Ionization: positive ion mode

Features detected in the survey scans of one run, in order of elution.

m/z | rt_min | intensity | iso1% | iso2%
254.248 | 17.00 | 6.6e1 | - | -
240.232 | 17.00 | 6.6e1 | - | -
193.158 | 17.00 | 6.0e1 | - | -
376.317 | 17.00 | 5.2e1 | - | -
390.299 | 17.00 | 3.2e1 | - | -
585.505 | 17.00 | 3.0e1 | - | -
681.592 | 17.00 | 2.2e1 | - | -
339.648 | 17.01 | 8.2e1 | - | -
249.170 | 17.01 | 5.6e1 | - | -
282.278 | 17.01 | 5.3e1 | - | -
212.197 | 17.01 | 3.9e1 | - | -
422.298 | 17.01 | 2.1e1 | - | -
374.300 | 17.01 | 7.7e1 | - | -
392.311 | 17.01 | 6.5e1 | - | -
268.264 | 17.01 | 6.2e1 | - | -
175.146 | 17.01 | 5.0e1 | - | -
431.316 | 17.01 | 2.8e1 | - | -
571.476 | 17.01 | 2.8e1 | - | -
296.293 | 17.01 | 2.6e1 | - | -
336.324 | 17.01 | 2.6e1 | - | -
384.348 | 17.02 | 2.3e1 | - | -
636.625 | 17.04 | 9.0e1 | - | -
637.645 | 17.04 | 5.4e1 | - | -
146.980 | 17.04 | 4.2e1 | - | -
613.542 | 17.04 | 3.6e1 | - | -
746.749 | 17.04 | 2.2e1 | - | -
539.530 | 17.05 | 4.3e1 | - | -
557.457 | 17.05 | 2.4e1 | - | -
485.368 | 17.05 | 2.1e1 | - | -
672.625 | 17.06 | 8.3e1 | - | -
665.666 | 17.06 | 6.0e1 | - | -
615.548 | 17.06 | 5.7e1 | - | -
393.295 | 17.06 | 4.6e1 | - | -
494.472 | 17.06 | 4.6e1 | - | -
655.585 | 17.06 | 4.1e1 | - | -
639.541 | 17.06 | 3.3e1 | - | -
683.607 | 17.06 | 2.7e1 | - | -
738.698 | 17.06 | 2.2e1 | - | -
102.089 | 17.06 | 2.0e1 | - | -
658.612 | 17.06 | 8.6e1 | - | -
581.573 | 17.06 | 8.2e1 | - | -
670.626 | 17.06 | 6.3e1 | - | -
393.300 | 17.06 | 5.5e1 | - | -
583.592 | 17.06 | 5.4e1 | - | -
569.586 | 17.06 | 5.4e1 | - | -
542.559 | 17.06 | 4.0e1 | - | -
609.607 | 17.07 | 9.1e1 | - | -
614.556 | 17.07 | 7.9e1 | - | -
558.506 | 17.07 | 5.2e1 | - | -
532.474 | 17.07 | 4.6e1 | - | -
469.922 | 17.07 | 4.2e1 | - | -
411.341 | 17.07 | 4.0e1 | - | -
730.710 | 17.07 | 3.9e1 | - | -
708.729 | 17.07 | 3.3e1 | - | -
513.513 | 17.07 | 3.3e1 | - | -
537.904 | 17.07 | 3.1e1 | - | -
526.534 | 17.08 | 7.5e1 | - | -
521.477 | 17.08 | 4.4e1 | - | -
691.702 | 17.08 | 4.2e1 | - | -
727.690 | 17.08 | 2.5e1 | - | -
454.424 | 17.08 | 2.1e1 | - | -
652.654 | 17.09 | 8.8e1 | - | -
603.554 | 17.09 | 8.1e1 | - | -
704.694 | 17.09 | 6.3e1 | - | -
572.522 | 17.09 | 5.3e1 | - | -
549.517 | 17.09 | 5.2e1 | - | -
494.465 | 17.09 | 4.9e1 | - | -
587.539 | 17.09 | 4.3e1 | - | -
545.483 | 17.09 | 3.7e1 | - | -
492.443 | 17.09 | 3.1e1 | - | -
507.461 | 17.09 | 3.0e1 | - | -
391.285 | 17.09 | 2.7e1 | - | -
471.339 | 17.09 | 2.5e1 | - | -
476.419 | 17.09 | 2.3e1 | - | -
642.582 | 17.10 | 8.0e1 | - | -
690.678 | 17.10 | 8.0e1 | - | -
628.580 | 17.10 | 7.7e1 | - | -
656.601 | 17.10 | 7.0e1 | - | -
666.685 | 17.10 | 7.0e1 | - | -
589.537 | 17.10 | 6.5e1 | - | -
599.521 | 17.10 | 4.4e1 | - | -
583.478 | 17.10 | 2.4e1 | - | -
595.593 | 17.11 | 9.5e1 | - | -
413.265 | 17.11 | 9.0e1 | - | -
633.609 | 17.11 | 7.6e1 | - | -
651.651 | 17.11 | 7.0e1 | - | -
645.600 | 17.11 | 6.9e1 | - | -
706.699 | 17.11 | 6.6e1 | - | -
629.567 | 17.11 | 5.9e1 | - | -
613.543 | 17.11 | 4.9e1 | - | -
555.552 | 17.11 | 4.9e1 | - | -
525.518 | 17.11 | 4.6e1 | - | -
547.490 | 17.11 | 4.5e1 | - | -
712.667 | 17.11 | 4.4e1 | - | -
527.528 | 17.11 | 4.2e1 | - | -
584.611 | 17.11 | 3.8e1 | - | -
715.686 | 17.11 | 3.3e1 | - | -
557.470 | 17.11 | 3.3e1 | - | -
556.461 | 17.11 | 2.6e1 | - | -
673.884 | 17.11 | 2.3e1 | - | -
574.525 | 17.12 | 9.3e1 | - | -
614.546 | 17.12 | 7.2e1 | - | -
615.555 | 17.12 | 6.4e1 | - | -
575.526 | 17.12 | 6.4e1 | - | -
718.700 | 17.12 | 6.0e1 | - | -
641.577 | 17.12 | 5.7e1 | - | -
671.614 | 17.12 | 4.8e1 | - | -
731.719 | 17.12 | 3.6e1 | - | -
480.457 | 17.12 | 3.3e1 | - | -
692.693 | 17.12 | 8.0e1 | - | -
560.517 | 17.12 | 7.9e1 | - | -
561.506 | 17.12 | 5.5e1 | - | -
525.510 | 17.12 | 5.3e1 | - | -
750.748 | 17.12 | 3.4e1 | - | -
680.680 | 17.13 | 7.4e1 | - | -
661.632 | 17.13 | 6.8e1 | - | -
601.544 | 17.13 | 5.7e1 | - | -
539.531 | 17.13 | 5.5e1 | - | -
634.871 | 17.13 | 5.4e1 | - | -
469.916 | 17.13 | 4.6e1 | - | -
707.702 | 17.13 | 4.4e1 | - | -
591.558 | 17.14 | 9.2e1 | - | -
526.522 | 17.14 | 8.2e1 | - | -
510.497 | 17.14 | 7.6e1 | - | -
659.620 | 17.14 | 6.5e1 | - | -
643.591 | 17.14 | 6.3e1 | - | -
572.513 | 17.14 | 6.0e1 | - | -
532.480 | 17.14 | 5.4e1 | - | -
721.558 | 17.14 | 5.2e1 | - | -
677.653 | 17.14 | 5.0e1 | - | -
559.491 | 17.14 | 4.6e1 | - | -
518.462 | 17.14 | 4.6e1 | - | -
102.087 | 17.14 | 2.4e1 | - | -
512.510 | 17.15 | 8.4e1 | - | -
581.579 | 17.15 | 8.3e1 | - | -
566.889 | 17.15 | 6.9e1 | - | -
558.485 | 17.15 | 6.5e1 | - | -
549.512 | 17.15 | 6.5e1 | - | -
673.630 | 17.15 | 5.7e1 | - | -
684.631 | 17.15 | 5.5e1 | - | -
717.690 | 17.15 | 3.7e1 | - | -
529.451 | 17.15 | 3.5e1 | - | -
478.439 | 17.15 | 2.7e1 | - | -
186.146 | 17.15 | 2.3e1 | - | -
502.426 | 17.15 | 2.2e1 | - | -
565.547 | 17.16 | 8.8e1 | - | -
535.489 | 17.16 | 5.5e1 | - | -
523.497 | 17.16 | 4.9e1 | - | -
687.660 | 17.16 | 4.7e1 | - | -
250.176 | 17.16 | 3.0e1 | - | -
690.684 | 17.17 | 8.8e1 | - | -
566.896 | 17.17 | 6.3e1 | - | -
626.550 | 17.17 | 5.3e1 | - | -
599.528 | 17.17 | 5.3e1 | - | -
689.677 | 17.17 | 5.2e1 | - | -
613.532 | 17.17 | 5.1e1 | - | -
655.600 | 17.17 | 5.1e1 | - | -
712.655 | 17.17 | 4.8e1 | - | -
838.828 | 17.17 | 4.3e1 | - | -
492.452 | 17.17 | 4.0e1 | - | -
701.670 | 17.17 | 3.6e1 | - | -
738.668 | 17.17 | 3.3e1 | - | -
504.448 | 17.17 | 3.2e1 | - | -
491.424 | 17.17 | 2.2e1 | - | -
676.663 | 17.17 | 9.5e1 | - | -
702.676 | 17.17 | 7.4e1 | - | -
558.502 | 17.17 | 4.8e1 | - | -
547.497 | 17.17 | 4.5e1 | - | -
466.440 | 17.17 | 3.9e1 | - | -
450.394 | 17.17 | 2.5e1 | - | -
498.503 | 17.18 | 5.3e1 | - | -
657.597 | 17.18 | 5.0e1 | - | -
627.558 | 17.18 | 4.3e1 | - | -
533.478 | 17.18 | 4.2e1 | - | -
749.535 | 17.18 | 3.6e1 | - | -
974.793 | 17.18 | 2.3e1 | - | -
674.656 | 17.19 | 9.0e1 | - | -
777.535 | 17.19 | 6.9e1 | - | -
556.574 | 17.19 | 6.3e1 | - | -
634.881 | 17.19 | 5.6e1 | - | -
575.399 | 17.19 | 4.0e1 | - | -
758.736 | 17.19 | 2.8e1 | - | -
741.872 | 17.19 | 2.6e1 | - | -
527.425 | 17.19 | 2.1e1 | - | -
658.611 | 17.20 | 8.9e1 | - | -
688.666 | 17.20 | 7.6e1 | - | -
736.537 | 17.20 | 7.2e1 | - | -
1347.881 | 17.20 | 7.0e1 | 75 | -
441.298 | 17.20 | 4.4e1 | - | -
313.234 | 17.20 | 2.3e1 | - | -
579.560 | 17.21 | 8.8e1 | - | -
686.650 | 17.21 | 7.9e1 | - | -
701.407 | 17.21 | 7.7e1 | 53 | -
753.421 | 17.21 | 7.0e1 | 48 | -
747.527 | 17.21 | 6.5e1 | 71 | -
535.501 | 17.21 | 6.0e1 | - | -
498.488 | 17.21 | 5.3e1 | - | -
1083.771 | 17.21 | 5.1e1 | 72 | -
355.282 | 17.21 | 4.2e1 | - | -
707.693 | 17.21 | 3.9e1 | - | -
537.904 | 17.21 | 3.1e1 | - | -
534.498 | 17.22 | 8.2e1 | - | -
637.633 | 17.22 | 7.5e1 | - | -
732.485 | 17.22 | 2.5e1 | - | -
438.402 | 17.22 | 2.3e1 | - | -
631.584 | 17.23 | 8.0e1 | - | -
702.865 | 17.23 | 5.5e1 | - | -
627.552 | 17.23 | 4.7e1 | - | -
671.611 | 17.23 | 4.5e1 | - | -
339.341 | 17.23 | 4.2e1 | - | -
492.443 | 17.23 | 4.1e1 | - | -
555.570 | 17.23 | 4.0e1 | - | -
740.696 | 17.23 | 3.8e1 | - | -
748.517 | 17.23 | 3.7e1 | - | -
401.934 | 17.23 | 3.3e1 | - | -
722.739 | 17.23 | 3.2e1 | - | -
708.718 | 17.23 | 4.6e1 | - | -
714.671 | 17.23 | 4.2e1 | - | -
509.476 | 17.23 | 4.2e1 | - | -
326.877 | 17.23 | 3.1e1 | - | -
666.818 | 17.23 | 2.5e1 | - | -
746.518 | 17.23 | 2.3e1 | - | -
754.701 | 17.23 | 2.2e1 | - | -
488.375 | 17.24 | 4.7e1 | - | -
728.713 | 17.24 | 4.3e1 | - | -
571.489 | 17.24 | 3.5e1 | - | -
673.880 | 17.24 | 3.2e1 | - | -
470.457 | 17.24 | 2.7e1 | - | -
773.768 | 17.24 | 2.5e1 | - | -
522.496 | 17.25 | 8.8e1 | - | -
633.604 | 17.25 | 8.6e1 | - | -
674.645 | 17.25 | 8.5e1 | - | -
603.553 | 17.25 | 7.7e1 | - | -
642.582 | 17.25 | 7.5e1 | - | -
566.887 | 17.25 | 7.4e1 | - | -
706.705 | 17.25 | 6.7e1 | - | -
498.904 | 17.25 | 6.6e1 | - | -
537.512 | 17.25 | 5.9e1 | - | -
570.589 | 17.25 | 4.4e1 | - | -
557.475 | 17.25 | 2.9e1 | - | -
473.354 | 17.25 | 2.3e1 | - | -
563.531 | 17.26 | 7.3e1 | - | -
520.477 | 17.26 | 6.8e1 | - | -
700.663 | 17.26 | 6.8e1 | - | -
615.551 | 17.26 | 6.2e1 | - | -
496.479 | 17.26 | 6.2e1 | - | -
506.465 | 17.26 | 5.2e1 | - | -
484.481 | 17.26 | 4.3e1 | - | -
605.888 | 17.26 | 3.7e1 | - | -
690.672 | 17.27 | 9.0e1 | - | -
487.363 | 17.27 | 8.8e1 | - | -
581.575 | 17.27 | 8.3e1 | - | -
591.567 | 17.27 | 7.4e1 | - | -
531.392 | 17.27 | 7.1e1 | - | -
512.515 | 17.27 | 6.6e1 | - | -
611.625 | 17.27 | 6.4e1 | - | -
572.502 | 17.27 | 5.7e1 | - | -
521.482 | 17.27 | 4.9e1 | - | -
511.502 | 17.27 | 3.9e1 | - | -
685.202 | 17.27 | 2.5e1 | - | -
103.954 | 17.27 | 2.3e1 | - | -
313.242 | 17.27 | 2.1e1 | - | -
574.523 | 17.28 | 8.9e1 | - | -
581.582 | 17.28 | 8.9e1 | - | -
600.551 | 17.28 | 7.2e1 | - | -
756.723 | 17.28 | 2.8e1 | - | -
611.509 | 17.28 | 2.4e1 | - | -
565.538 | 17.28 | 8.9e1 | - | -
734.776 | 17.28 | 5.6e1 | - | -
696.643 | 17.28 | 4.9e1 | - | -
523.490 | 17.28 | 4.5e1 | - | -
575.410 | 17.28 | 3.7e1 | - | -
870.774 | 17.28 | 2.9e1 | - | -
326.881 | 17.28 | 2.9e1 | - | -
476.423 | 17.28 | 2.6e1 | - | -
481.451 | 17.28 | 2.2e1 | - | -
548.505 | 17.29 | 9.3e1 | - | -
623.628 | 17.29 | 8.2e1 | - | -
628.571 | 17.29 | 8.0e1 | - | -
553.544 | 17.29 | 7.8e1 | - | -
645.601 | 17.29 | 7.6e1 | - | -
546.496 | 17.29 | 7.1e1 | - | -
625.646 | 17.29 | 4.9e1 | - | -
687.648 | 17.29 | 4.7e1 | - | -
441.298 | 17.29 | 3.7e1 | - | -
697.627 | 17.29 | 3.5e1 | - | -
507.475 | 17.29 | 3.3e1 | - | -
530.840 | 17.29 | 2.9e1 | - | -
508.481 | 17.30 | 6.7e1 | - | -
533.465 | 17.30 | 4.5e1 | - | -
653.563 | 17.30 | 4.3e1 | - | -
478.434 | 17.30 | 3.6e1 | - | -
400.323 | 17.30 | 2.3e1 | - | -
499.504 | 17.30 | 2.3e1 | - | -
945.827 | 17.30 | 2.3e1 | - | -
591.556 | 17.31 | 9.4e1 | - | -
688.660 | 17.31 | 9.3e1 | - | -
520.481 | 17.31 | 8.1e1 | - | -
512.505 | 17.31 | 7.0e1 | - | -
601.536 | 17.31 | 6.6e1 | - | -
698.662 | 17.31 | 5.6e1 | - | -
542.544 | 17.31 | 5.0e1 | 39 | -
569.584 | 17.31 | 4.8e1 | - | -
714.682 | 17.31 | 4.7e1 | - | -
698.221 | 17.31 | 2.7e1 | - | -
725.643 | 17.31 | 2.4e1 | - | -
619.584 | 17.32 | 8.5e1 | - | -
673.632 | 17.32 | 6.5e1 | - | -
730.696 | 17.32 | 5.0e1 | - | -
547.489 | 17.32 | 4.8e1 | - | -
802.782 | 17.32 | 4.3e1 | - | -
530.463 | 17.32 | 3.2e1 | - | -
513.520 | 17.32 | 3.1e1 | - | -
466.427 | 17.32 | 2.8e1 | - | -
1042.791 | 17.32 | 2.4e1 | - | -
422.337 | 17.33 | 7.6e1 | - | -
551.524 | 17.33 | 6.6e1 | - | -
675.643 | 17.33 | 6.6e1 | - | -
654.626 | 17.33 | 6.1e1 | - | -
573.512 | 17.33 | 4.8e1 | - | -
612.527 | 17.33 | 4.7e1 | - | -
742.713 | 17.33 | 3.5e1 | - | -
505.438 | 17.33 | 3.4e1 | - | -
543.448 | 17.33 | 3.0e1 | - | -
721.746 | 17.33 | 2.8e1 | - | -
625.517 | 17.33 | 2.7e1 | - | -
362.925 | 17.33 | 9.3e1 | - | -
534.498 | 17.33 | 8.0e1 | - | -
665.662 | 17.33 | 6.1e1 | - | -
728.693 | 17.33 | 5.2e1 | - | -
693.689 | 17.33 | 4.5e1 | - | -
786.763 | 17.33 | 2.3e1 | - | -
539.528 | 17.34 | 8.4e1 | - | -
560.509 | 17.34 | 7.9e1 | - | -
617.567 | 17.34 | 7.5e1 | - | -
686.658 | 17.34 | 7.2e1 | - | -
700.667 | 17.34 | 7.0e1 | - | -
694.724 | 17.34 | 4.3e1 | - | -
517.445 | 17.34 | 2.8e1 | - | -
462.855 | 17.34 | 2.6e1 | - | -
739.661 | 17.34 | 2.3e1 | - | -
684.625 | 17.35 | 7.6e1 | - | -
600.537 | 17.35 | 7.2e1 | - | -
612.627 | 17.35 | 5.6e1 | - | -
642.589 | 17.36 | 7.9e1 | - | -
656.599 | 17.36 | 7.9e1 | - | -
629.571 | 17.36 | 6.5e1 | - | -
587.523 | 17.36 | 5.9e1 | - | -
535.493 | 17.36 | 5.1e1 | - | -
712.666 | 17.36 | 4.6e1 | - | -
492.449 | 17.36 | 3.9e1 | - | -
507.463 | 17.36 | 3.2e1 | - | -
452.418 | 17.36 | 3.2e1 | - | -
490.433 | 17.36 | 3.1e1 | - | -
466.436 | 17.36 | 3.1e1 | - | -
556.467 | 17.36 | 2.9e1 | - | -
774.770 | 17.36 | 2.7e1 | - | -
515.525 | 17.36 | 2.0e1 | - | -
399.310 | 17.37 | 8.3e1 | - | -
569.568 | 17.37 | 5.6e1 | - | -
498.495 | 17.37 | 5.6e1 | - | -
518.450 | 17.37 | 4.4e1 | - | -
541.545 | 17.37 | 4.4e1 | - | -
732.724 | 17.37 | 4.3e1 | - | -
613.531 | 17.37 | 3.7e1 | - | -
516.444 | 17.37 | 3.2e1 | - | -
561.515 | 17.38 | 5.7e1 | - | -
523.496 | 17.38 | 5.4e1 | - | -
355.278 | 17.38 | 4.1e1 | - | -
614.550 | 17.39 | 7.7e1 | - | -
718.704 | 17.39 | 6.3e1 | - | -
689.663 | 17.39 | 5.6e1 | - | -
556.562 | 17.39 | 5.2e1 | - | -
129.987 | 17.39 | 4.6e1 | - | -
741.853 | 17.39 | 3.0e1 | - | -
149.931 | 17.39 | 2.2e1 | - | -
534.491 | 17.39 | 8.0e1 | - | -
352.357 | 17.39 | 7.0e1 | - | -
704.698 | 17.39 | 6.9e1 | - | -
575.521 | 17.39 | 6.2e1 | - | -
716.693 | 17.39 | 6.0e1 | - | -
498.501 | 17.39 | 5.9e1 | - | -
615.538 | 17.39 | 5.4e1 | - | -
556.572 | 17.39 | 4.7e1 | - | -
494.469 | 17.39 | 4.6e1 | - | -
482.466 | 17.39 | 4.6e1 | - | -
542.558 | 17.39 | 4.4e1 | - | -
841.795 | 17.39 | 2.1e1 | - | -
357.258 | 17.39 | 2.1e1 | - | -
445.335 | 17.39 | 2.1e1 | - | -
634.873 | 17.40 | 7.9e1 | - | -
770.850 | 17.40 | 5.5e1 | - | -
598.523 | 17.40 | 4.7e1 | - | -
509.482 | 17.40 | 3.8e1 | - | -
480.451 | 17.40 | 3.7e1 | - | -
764.524 | 17.40 | 3.7e1 | - | -
709.513 | 17.40 | 2.8e1 | - | -
393.300 | 17.40 | 2.6e1 | - | -
688.671 | 17.41 | 8.3e1 | - | -
702.675 | 17.41 | 6.7e1 | - | -
